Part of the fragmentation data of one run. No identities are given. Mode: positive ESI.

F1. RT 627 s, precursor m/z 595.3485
mz,intensity
593.3806,438
593.2526,595
592.2980,517
582.0556,494
577.5560,427
576.5999,449
576.5426,494
568.2960,438
559.3132,685
535.6045,505
527.2967,449
527.2459,427
526.2771,438
513.9330,427
507.3270,539
503.4749,460
493.5576,438
460.0119,438
458.8474,438
456.8316,550
442.7873,438
435.1654,483
388.8530,438
374.2437,505
351.3147,550
283.2599,415
262.1071,494
256.9743,505
252.8849,618
239.9559,449
230.9209,460
215.0310,483
200.0677,662
184.8877,584
158.9644,999
111.0898,662

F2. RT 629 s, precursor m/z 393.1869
mz,intensity
391.2728,320
391.2092,436
391.1750,368
367.2087,359
340.1656,572
327.9520,339
322.2575,446
277.1339,427
231.0116,533
226.9553,999
161.9715,407
158.9665,378

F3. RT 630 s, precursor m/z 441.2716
mz,intensity
439.5110,235
439.3370,235
439.2748,726
439.2325,827
438.2373,999
431.3877,261
419.2031,248
406.2177,280
401.2793,261
399.9051,248
399.1971,261
393.2235,235
371.8338,223
371.1551,216
351.1989,261
329.1822,223
315.1558,235
306.8931,732
305.0983,229
262.9106,293
238.9029,407
226.9454,242
221.2326,261
195.2110,312
193.9839,274
166.0928,465
165.0941,306

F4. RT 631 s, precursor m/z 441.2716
mz,intensity
439.3502,999
439.2456,333
438.2321,950
371.1703,666
342.3274,543
315.1559,999
307.1279,444
306.9013,555
303.9763,481
300.9617,481
240.8941,432
226.9461,555
212.0967,617
201.0373,691
184.8855,666
178.0444,457
158.9645,395

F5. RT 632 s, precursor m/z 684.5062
mz,intensity
682.3734,702
681.5605,333
681.3859,360
680.4046,342
678.4594,360
598.3562,432
597.3315,738
578.8388,378
560.3212,333
557.2965,378
551.8553,396
529.0710,414
498.9048,558
481.8807,342
459.8970,513
457.8422,333
456.8463,342
440.1992,441
414.9601,333
404.8112,423
391.1900,333
389.0203,324
388.8476,324
344.7877,324
336.9617,333
306.1626,414
305.1501,333
287.9888,324
277.0479,351
265.9618,477
265.1673,351
265.1089,369
244.8982,414
226.9590,999
170.0972,486
161.0156,432

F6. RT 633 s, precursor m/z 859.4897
mz,intensity
857.5076,72
796.5668,79
793.2115,72
728.8240,87
692.3343,94
681.6050,77
658.4301,74
651.8596,100
650.7422,76
592.8258,74
566.8987,76
523.5942,114
522.5993,289
518.5703,76
509.6120,87
480.5673,79
443.3578,77
443.3050,182
442.3443,81
442.3004,564
442.2564,85
441.2950,999
437.3651,76
435.3946,92
405.1281,77
401.9575,94
362.9289,120
332.8650,85
316.8969,77
284.9712,100
269.9527,98
265.9639,127
226.9527,293
197.9708,81
158.9718,76
89.0612,90

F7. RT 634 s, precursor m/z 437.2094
mz,intensity
435.3566,199
435.2913,160
435.2547,204
435.2218,223
435.1863,175
434.4745,165
434.2915,359
422.7186,247
410.1983,184
397.1917,179
389.8488,199
372.1639,267
371.1637,170
353.3092,204
352.0646,257
322.1505,179
320.8650,999
315.1540,179
303.0367,194
301.1666,213
300.9674,223
265.1834,170
252.8791,184
226.9524,364
197.9762,218
188.1032,199
184.8941,247
177.1268,209
171.0042,238
167.0715,238
149.1323,238

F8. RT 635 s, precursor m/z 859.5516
mz,intensity
857.6486,37
823.6454,38
822.5263,46
795.4203,48
753.5382,42
727.4499,60
726.7610,37
725.8385,38
722.5877,44
721.9352,39
685.6471,39
673.8846,38
660.4379,38
658.4386,46
638.7050,45
608.8724,40
583.8625,60
522.7456,40
522.5903,45
482.3246,51
469.9420,39
443.3061,130
442.3012,419
441.2963,999
430.9099,123
417.9043,38
400.8967,40
389.8607,39
388.8565,38
362.9729,44
362.9294,63
315.1562,67
294.9406,42
270.9734,38
226.9515,137
167.0997,45

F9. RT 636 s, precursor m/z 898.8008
mz,intensity
890.2972,86
838.8849,120
829.5561,100
799.8270,89
764.8465,84
760.8118,82
699.8418,93
699.5260,89
698.8103,91
693.5909,93
607.2559,80
604.7818,82
603.5443,84
582.7141,77
551.3412,84
517.2276,77
495.5628,89
494.5621,111
482.5557,195
481.5553,481
480.5452,999
460.9988,120
442.8798,91
441.2972,131
434.8960,102
430.8962,91
401.9295,93
364.9396,115
353.8033,93
352.8045,77
294.9401,111
292.8658,100
288.9082,77
286.8148,82
247.0550,93
226.9514,321

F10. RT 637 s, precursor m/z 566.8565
mz,intensity
565.3341,240
564.3610,202
563.4769,114
563.3268,102
536.2930,161
526.3207,102
525.2985,120
522.2743,126
520.5920,105
518.4786,123
496.7700,120
495.8656,126
492.2472,120
441.2910,164
431.8316,131
430.9147,339
429.5064,108
427.2748,149
404.7524,146
375.3161,126
364.9331,108
363.9529,140
362.9235,999
361.8867,152
315.1729,123
294.9405,482
268.2980,117
255.2872,129
243.9407,123
227.9616,178
226.9537,815
159.9724,161
158.9659,447
155.0646,105
144.9389,134
129.9928,120

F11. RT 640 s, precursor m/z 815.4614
mz,intensity
813.5974,234
813.4819,241
813.4271,253
745.8731,284
745.4275,241
683.5441,327
683.4461,234
672.4868,259
667.3360,271
634.4686,253
624.7413,284
566.8988,234
559.4700,247
466.5410,228
441.3616,247
425.3053,241
401.2523,228
401.2044,265
395.3029,351
395.2079,265
381.2065,247
378.9097,345
371.1902,259
367.0114,259
357.1395,241
273.0254,290
271.9905,290
268.8554,253
246.8959,308
227.9537,265
226.9510,999
216.9267,277
200.9474,259
175.0700,277
162.0555,247
158.9643,284

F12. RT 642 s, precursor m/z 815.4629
mz,intensity
813.6379,589
813.5596,643
812.6732,520
812.5794,807
752.4865,630
744.4776,657
728.4541,698
675.4684,630
636.5963,561
616.8135,602
608.7689,561
546.5356,561
510.8671,657
469.9348,725
460.8719,616
447.9082,493
444.3102,534
443.9034,493
442.8646,684
441.2926,602
439.0655,657
427.2697,520
410.4414,589
404.9445,616
399.2120,930
367.9081,534
336.9335,520
320.8740,520
294.9437,930
266.9794,616
242.9253,903
229.7709,712
226.9543,999
206.1118,657
200.9500,575
162.0126,506

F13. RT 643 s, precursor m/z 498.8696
mz,intensity
497.3295,97
497.2450,94
495.5696,166
495.5351,67
485.3531,74
463.2764,79
458.9347,107
442.2994,56
441.3048,94
431.7822,58
430.9142,92
426.1848,59
414.8076,94
387.9627,59
363.9304,88
362.9253,95
353.2358,71
352.8170,65
343.1355,65
319.1335,62
305.1617,59
295.9321,62
294.9398,141
284.1830,70
252.8790,77
239.2701,61
238.2276,56
226.9514,999
184.8889,175
175.0124,55
173.0853,88
169.0794,62
159.9674,67
158.9623,104
125.1336,55
90.9762,58

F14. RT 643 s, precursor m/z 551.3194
mz,intensity
549.5923,533
549.3256,431
543.3631,477
535.5562,511
534.5665,533
516.5282,420
506.9931,431
503.2405,431
494.5506,431
492.5552,556
485.2785,556
483.3690,420
483.1984,658
482.2671,726
481.2607,999
467.1438,431
465.3219,442
465.2430,442
442.3009,442
441.3024,885
427.2166,533
416.8692,420
387.1321,442
381.1567,465
355.2392,431
310.3110,454
298.3515,442
271.2891,579
254.2829,500
239.0854,454
229.1230,409
226.9543,885
200.9421,477
156.0725,454
130.1562,465

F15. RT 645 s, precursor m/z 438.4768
mz,intensity
436.9702,697
436.3141,886
436.2310,773
435.3004,905
435.2091,735
406.7492,923
339.1806,697
315.1502,697
302.9203,905
301.1288,754
300.9768,735
294.0227,679
275.0818,999
271.1483,679
259.2488,961
226.9474,679
185.8862,697
175.9589,697

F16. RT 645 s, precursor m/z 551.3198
mz,intensity
549.5413,370
549.4014,336
549.3081,749
548.5820,551
548.3151,414
548.2032,431
534.5484,319
495.2637,345
493.5468,310
493.3478,319
492.5746,387
492.5437,414
487.2843,396
483.2598,327
482.3285,370
481.2657,999
466.5378,345
465.2507,353
464.5111,310
401.9352,362
381.0675,474
379.9379,414
345.9044,405
301.1212,362
298.3434,396
270.3149,327
235.2363,439
229.1081,543
226.9457,689
210.0391,345
209.0354,336
199.1099,456
178.1329,336
162.9412,310
134.9933,362
117.0927,431

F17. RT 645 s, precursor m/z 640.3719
mz,intensity
638.6940,811
638.4293,905
638.3875,843
637.5605,999
637.5023,733
637.2753,811
612.9161,577
602.5352,655
571.3135,593
570.3190,796
555.2992,702
504.9343,780
502.9596,718
442.8816,640
442.3122,733
430.9393,687
430.9021,577
381.2346,733
369.1809,562
362.9276,640
339.9838,811
336.9340,858
336.2731,562
304.9707,655
284.8075,733
284.2804,577
283.2620,811
276.9664,687
272.1980,655
265.9857,843
253.2376,624
233.0742,811
226.9564,780
210.0449,811
158.9673,983
129.9838,687

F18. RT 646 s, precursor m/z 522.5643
mz,intensity
520.5818,999
520.5377,274
520.3256,204
519.5624,317
519.3135,241
511.3490,213
503.3343,270
486.2853,227
484.9542,199
483.2422,256
473.2629,199
447.2350,218
443.3254,213
442.3017,331
441.9563,199
436.0396,194
397.1813,199
395.4026,223
388.8506,634
387.1830,256
382.6929,241
364.1734,213
339.2171,204
330.8523,213
320.8653,677
271.3153,336
270.3154,289
268.8167,208
252.8778,383
240.2777,199
228.8219,232
226.9501,507
219.9566,208
185.8888,227
184.8893,279
108.0800,213

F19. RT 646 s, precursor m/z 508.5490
mz,intensity
506.7915,133
506.5707,207
506.5404,165
506.2854,147
505.5736,158
505.5220,137
493.5465,140
489.8089,158
471.0978,151
469.8026,130
460.2274,179
443.3101,130
442.2992,610
441.2941,999
439.1486,182
437.2351,287
421.2323,179
403.2327,126
381.1800,151
373.9066,140
362.9288,151
327.2151,130
306.8937,284
302.9651,168
292.9554,147
286.8159,130
270.3170,329
264.9383,200
263.7863,130
256.3003,182
235.1965,130
232.9161,158
211.8339,154
200.1136,137
178.1195,196
149.0964,182

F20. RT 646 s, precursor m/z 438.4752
mz,intensity
436.4926,346
436.2391,376
435.1715,356
422.4503,366
380.3800,425
371.2714,445
326.2941,485
321.8661,999
304.9810,406
303.9011,346
300.9784,445
282.3174,524
253.8776,683
242.2803,920
217.0943,465
214.2522,891
166.1243,406

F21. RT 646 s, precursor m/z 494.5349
mz,intensity
492.7996,333
492.5463,518
492.2476,289
472.7955,333
471.7921,289
456.3348,303
455.3117,259
453.8161,296
437.2381,281
430.9130,296
395.4659,392
395.1849,289
392.2076,377
377.8962,281
362.9245,895
362.4020,281
358.7968,296
352.7908,385
312.8191,259
310.8336,400
294.9371,237
289.9080,318
252.2946,318
242.2808,340
235.0896,407
226.9492,806
211.0873,326
193.7714,303
193.2315,340
188.0630,370
184.8862,377
158.9626,999

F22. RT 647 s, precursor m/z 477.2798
mz,intensity
475.3606,999
475.2977,859
474.4067,640
474.3534,890
474.3025,593
474.2096,640
474.0988,546
472.3153,562
459.2929,780
441.2579,656
433.2929,640
410.2161,671
346.7911,656
338.1367,546
332.2779,656
320.8636,593
283.1674,562
275.1707,577
270.3263,562
256.2976,671
226.9541,577
188.0794,656
173.0748,624

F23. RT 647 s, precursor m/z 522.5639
mz,intensity
520.8228,181
520.6324,245
520.5818,999
519.5599,211
519.3519,185
506.5634,173
504.3070,181
485.7912,215
485.2964,486
479.3201,166
472.0259,166
469.9183,196
461.6505,166
460.8342,166
458.9095,166
456.8428,287
455.2335,185
443.2796,170
441.3011,746
434.7401,196
393.2136,170
388.8457,524
385.8922,177
363.4449,166
320.8660,682
285.1300,192
270.3146,434
269.3196,170
253.8754,181
186.8833,181
177.1144,173
127.1497,196
108.0842,211

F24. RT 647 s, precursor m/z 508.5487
mz,intensity
506.5663,330
505.8112,184
505.7038,193
495.1043,283
471.1097,301
469.3232,193
447.7658,198
443.3154,462
442.8733,179
442.2936,655
441.2937,999
438.2993,179
438.2451,174
437.1418,212
421.2122,212
391.2429,250
388.8572,184
371.2104,198
358.8084,198
347.2213,174
327.1325,174
323.8115,245
318.7889,184
277.1188,193
271.3161,231
270.3148,297
259.0758,174
241.2753,217
230.1153,217
228.1275,184
226.9864,245
226.9481,542
170.0902,217
97.9436,174

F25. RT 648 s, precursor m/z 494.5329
mz,intensity
492.5438,183
492.2943,114
491.4376,170
491.3017,229
491.2432,137
489.8127,104
456.3126,196
455.3168,265
455.1259,140
453.7782,134
451.3016,124
450.5114,114
437.2314,271
434.8895,121
434.3834,114
423.2196,114
421.2162,114
392.1922,140
362.9183,245
361.2250,127
359.1553,114
356.9223,150
297.2048,118
296.0121,154
280.8716,137
275.7886,157
274.8116,137
270.3179,216
251.1234,140
226.9508,999
220.0719,118
182.8948,124
158.9644,216
148.0002,186
127.0376,134

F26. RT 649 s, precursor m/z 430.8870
mz,intensity
429.3149,125
429.2697,39
429.1642,36
362.9341,40
320.8684,41
311.2896,43
294.9411,51
227.9546,44
226.9513,999
196.9758,32
158.9628,122
149.0228,33

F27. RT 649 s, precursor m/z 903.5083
mz,intensity
869.0640,76
865.0148,84
838.8398,146
786.7757,82
771.8654,78
770.8527,207
766.6044,86
744.8804,74
728.7934,80
702.8557,135
676.3695,74
661.4589,86
635.7990,82
634.8823,169
624.4940,76
566.8851,78
481.5569,101
480.5448,107
465.7385,93
456.8422,82
430.9166,171
430.8400,80
425.7536,74
422.7940,74
415.9028,78
379.2050,89
363.9359,74
362.9242,217
294.9341,209
283.2578,88
270.9811,88
265.9637,95
227.9678,99
226.9526,999
208.1714,74
158.9673,82

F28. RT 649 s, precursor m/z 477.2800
mz,intensity
475.3315,328
474.3224,602
473.2067,492
460.2830,561
459.2851,534
442.2660,561
441.3207,712
433.3468,657
402.6735,671
378.1632,534
349.1893,602
337.1539,575
330.2496,479
307.1884,561
270.9680,561
264.8832,506
264.1485,725
228.2714,643
226.9623,575
195.1173,643
188.1013,575
183.1370,753
133.0855,999
107.9663,671

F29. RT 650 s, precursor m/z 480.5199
mz,intensity
478.3179,82
477.7763,194
477.3126,221
473.1815,104
450.3471,136
449.2667,161
443.3765,98
443.3026,126
442.2979,601
441.3548,117
441.2979,999
439.3044,139
439.0875,98
438.4997,136
393.1982,117
345.2369,136
291.2349,150
279.1004,123
276.9369,139
270.3104,101
266.1094,109
254.2809,104
228.2747,101
226.9533,120
155.1418,145
129.0531,106

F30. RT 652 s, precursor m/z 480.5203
mz,intensity
478.5165,75
478.3163,126
478.2743,141
478.1219,109
477.7957,92
477.2944,79
473.0572,83
467.3868,72
463.8098,66
456.8373,66
443.3068,89
442.4228,87
442.2991,209
441.2989,999
440.4200,66
438.9094,100
388.9136,77
343.1481,81
298.8447,85
257.3053,70
256.3007,83
242.2833,89
239.2280,66
218.1139,92
173.8514,72
141.9531,75
141.0205,72

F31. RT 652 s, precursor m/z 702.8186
mz,intensity
699.7790,112
699.5874,83
699.4127,118
669.4908,87
658.9765,85
657.4346,81
632.4390,83
620.2914,104
580.4727,89
566.8812,218
499.9179,85
498.9018,182
477.1173,87
474.6818,81
474.2700,93
445.3031,108
430.9146,999
424.8812,87
400.9439,93
389.1805,83
362.9273,367
353.8885,116
353.1625,79
352.9120,97
320.8694,114
300.9711,118
298.0299,97
294.9373,102
284.1171,81
271.0773,118
265.9608,116
228.9584,91
227.9544,85
226.9519,541
158.9648,259
139.9166,85

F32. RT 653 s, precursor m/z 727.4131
mz,intensity
724.5965,182
687.4878,182
686.4492,342
685.4282,999
673.9156,173
663.4331,209
661.4713,195
660.4503,195
659.4351,249
658.4484,289
657.3699,258
646.4382,213
551.2004,182
526.8298,169
524.8293,226
480.5484,186
475.1801,182
463.2438,200
456.8405,262
454.9886,173
452.9194,213
440.5073,178
430.9365,218
420.9025,182
416.8870,169
410.1530,186
389.8597,346
337.8598,213
320.8596,315
305.1774,169
253.8785,244
252.8807,422
226.9509,280
216.9221,200
184.8855,182
173.1514,178

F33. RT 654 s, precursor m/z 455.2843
mz,intensity
453.4394,237
453.3556,325
453.2831,281
453.2484,399
453.2099,999
453.1640,337
452.4772,225
452.2621,599
439.4543,437
422.2341,325
421.3227,275
421.0164,331
420.3918,243
417.3371,243
413.2687,231
388.8525,374
369.2079,237
335.2304,225
327.1003,262
320.8533,218
320.0126,287
315.1504,543
297.1638,287
289.0889,262
261.1295,268
250.9312,237
184.8870,362
182.8976,293
181.9568,287
158.9649,468
142.1543,281
140.0834,356

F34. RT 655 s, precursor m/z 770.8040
mz,intensity
768.8497,88
767.5047,86
736.9832,105
704.8715,84
702.8649,172
699.0610,90
635.8599,122
634.8773,440
632.8875,95
566.8868,210
498.8961,398
496.8641,92
469.9185,82
441.7686,99
430.9203,299
418.0692,86
370.9230,90
363.9422,95
362.9226,460
359.8749,92
349.2046,101
339.2542,88
338.1737,116
295.8205,84
294.9381,80
292.8706,90
270.9828,86
266.9605,120
265.9697,112
226.9497,999
200.9508,82
197.9688,84
178.1171,90
158.9641,84
135.1298,80
108.0781,92

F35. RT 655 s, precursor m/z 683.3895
mz,intensity
681.5505,229
681.3624,500
680.4782,464
680.4106,264
679.6140,212
678.4421,217
663.4520,253
653.5297,300
635.3180,206
621.7276,317
620.5224,229
616.3356,323
613.3369,629
600.3198,217
548.9680,341
547.0812,229
537.9129,270
495.2675,229
482.7879,241
476.8984,247
430.9095,429
363.9536,206
335.1940,235
323.2747,206
320.8661,382
311.3008,335
280.2684,264
261.8896,229
252.8832,229
243.0189,258
226.9506,999
209.0425,341
182.8868,212
181.0158,270
161.0190,258
158.9638,787

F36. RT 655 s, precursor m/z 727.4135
mz,intensity
724.6525,217
723.4691,211
688.9323,211
687.4667,227
686.4295,846
685.4372,999
672.3496,206
658.4393,402
592.8215,323
587.4840,206
556.8464,227
535.2300,249
526.9976,227
526.8286,275
525.8203,211
524.8245,777
522.8348,238
516.8817,238
465.1508,206
456.9593,227
456.8488,222
441.2250,254
435.2343,270
328.2896,211
320.8685,344
311.2306,238
295.1911,211
273.2137,238
273.1314,201
265.9606,227
252.8759,555
243.9474,249
226.9499,640
184.8822,259
175.9511,270
158.9647,296

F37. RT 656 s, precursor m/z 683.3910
mz,intensity
681.6653,444
681.4004,457
681.2912,506
681.1594,506
681.0834,629
680.5071,469
679.6093,740
666.2388,642
662.4430,506
641.3671,604
613.3574,642
613.1829,629
607.3915,493
559.3403,555
555.9613,765
500.8737,432
496.2746,432
494.5692,444
443.9088,530
440.1933,617
430.9065,617
419.2666,543
412.9986,444
401.9305,506
381.3633,457
347.8784,493
305.1658,506
281.0587,617
264.1813,567
255.9210,543
226.9578,999
215.9029,457
212.2342,604
200.9481,629
189.0499,543
166.0579,457

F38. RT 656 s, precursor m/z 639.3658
mz,intensity
637.3785,801
637.3399,461
636.4611,527
592.3115,538
569.3383,933
569.3031,780
558.5357,461
557.3088,472
556.7358,494
455.3176,472
453.1558,450
439.1877,516
401.9343,527
395.0116,505
382.2383,505
371.3795,538
362.9333,472
334.2767,527
311.2893,812
302.2802,483
294.9383,450
284.2780,494
283.2584,999
272.7042,560
228.9608,450
227.9524,571
226.9491,714
214.1490,549
211.2236,615
206.1781,648
200.1140,736
175.0706,505
160.9761,472
158.9651,780
157.1686,494
149.0190,571

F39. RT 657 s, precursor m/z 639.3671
mz,intensity
637.5685,380
637.3818,485
637.2291,337
636.4071,500
623.3874,331
618.9086,359
618.4468,295
606.3826,324
600.5747,310
573.3530,317
570.3203,394
569.3157,999
553.2907,295
494.5080,288
450.0945,337
440.9459,281
431.9077,288
430.9318,331
401.9323,337
375.1942,331
368.3145,331
361.1201,302
355.2108,331
352.3324,288
306.1161,288
284.2678,302
283.2614,534
282.3250,380
265.9699,274
242.9264,295
226.9514,612
173.1566,408
158.9643,745
158.8148,324
122.0984,506
111.0067,295

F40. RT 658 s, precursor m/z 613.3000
mz,intensity
611.6491,311
611.3961,999
611.3381,487
610.4863,266
610.4027,409
610.3635,279
609.7293,246
596.4801,441
577.3835,240
576.3746,331
544.2281,253
529.2177,220
478.8571,266
456.8241,227
441.2886,246
387.3253,292
377.1125,253
338.9617,233
310.3156,253
306.9035,435
282.2816,259
274.9340,285
265.9637,545
255.2342,259
247.2413,272
240.2755,389
227.9625,311
226.9511,285
197.0826,292
193.0856,370
182.1881,318
175.9541,259
147.0772,227
128.9516,292

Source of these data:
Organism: Cyanobacteria
Instrument: maXis
Preparation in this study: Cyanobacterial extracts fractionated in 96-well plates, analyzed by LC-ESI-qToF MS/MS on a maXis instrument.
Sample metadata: method: LC-ESI-qToF MS/MS, maXis
Dataset: Cyanobacteria
